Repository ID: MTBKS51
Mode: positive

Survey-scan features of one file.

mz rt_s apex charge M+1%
624.505 933 3.8e1 - -
593.549 933 1.0e2 - -
573.497 933 8.0e1 - -
146.984 933 6.1e1 - -
625.513 933 4.4e1 - -
665.642 933 3.9e1 - -
617.445 933 3.7e1 - -
441.421 933 3.2e1 - -
720.660 933 3.1e1 - -
628.527 934 1.0e2 - -
481.431 934 9.6e1 - -
557.454 934 8.1e1 - -
528.533 934 6.2e1 - -
666.654 934 4.6e1 - -
691.664 934 3.8e1 - -
567.538 934 1.0e2 - -
398.360 934 3.0e1 - -
702.667 934 3.0e1 - -
621.593 935 8.5e1 - -
469.435 935 7.2e1 - -
623.600 935 7.1e1 - -
473.350 935 6.4e1 - -
414.400 935 3.5e1 - -
493.439 935 1.2e2 - -
595.579 935 7.1e1 - -
663.630 935 5.4e1 - -
457.331 935 5.2e1 - -
542.546 935 5.0e1 - -
611.605 935 4.4e1 - -
695.592 935 4.3e1 - -
377.302 935 4.3e1 - -
644.456 935 3.9e1 - -
457.440 935 3.3e1 - -
476.406 936 1.0e2 - -
658.483 936 8.8e1 - -
543.439 936 8.6e1 - -
746.533 936 6.6e1 - -
156.988 936 3.5e1 - -
639.533 936 3.1e1 - -
479.423 936 8.3e1 - -
503.408 936 8.2e1 - -
423.341 936 7.8e1 - -
610.503 936 6.0e1 - -
500.500 936 5.8e1 - -
672.497 936 5.4e1 - -
627.512 936 5.4e1 - -
643.555 936 4.8e1 - -
368.295 936 3.5e1 - -
612.516 937 1.1e2 - -
516.434 937 1.1e2 - -
579.546 937 1.1e2 - -
447.357 937 7.9e1 - -
617.556 937 6.2e1 - -
433.331 937 5.9e1 - -
790.574 937 5.0e1 - -
354.289 937 4.2e1 - -
327.259 937 3.3e1 - -
497.466 937 1.3e2 - -
539.517 937 1.3e2 - -
662.620 937 8.9e1 - -
672.611 937 8.0e1 - -
379.297 937 7.0e1 - -
391.277 937 6.5e1 - -
460.365 937 5.8e1 - -
141.958 937 5.7e1 - -
652.543 937 4.3e1 - -
158.964 937 3.4e1 - -
149.940 937 3.1e1 - -
542.427 938 1.2e2 - -
481.439 938 1.1e2 - -
505.432 938 9.9e1 - -
545.461 938 8.4e1 - -
660.612 938 8.4e1 - -
451.385 938 7.2e1 - -
501.389 938 6.4e1 - -
291.247 938 5.5e1 - -
473.357 938 5.3e1 - -
223.983 938 8.8e1 - -
423.345 938 8.8e1 - -
479.416 938 8.6e1 - -
384.338 938 6.1e1 - -
485.475 938 6.0e1 - -
501.399 938 6.0e1 - -
426.391 938 5.6e1 - -
652.641 938 5.1e1 - -
569.565 938 4.9e1 - -
582.461 938 4.5e1 - -
704.671 938 4.2e1 - -
378.311 938 3.4e1 - -
600.519 939 1.4e2 - -
182.962 939 1.3e2 - -
491.419 939 8.9e1 - -
527.523 939 8.8e1 - -
621.583 939 8.3e1 - -
555.553 939 6.2e1 - -
637.617 939 6.1e1 - -
291.244 939 5.4e1 - -
428.400 939 4.8e1 - -
616.439 939 4.8e1 - -
625.615 939 4.6e1 - -
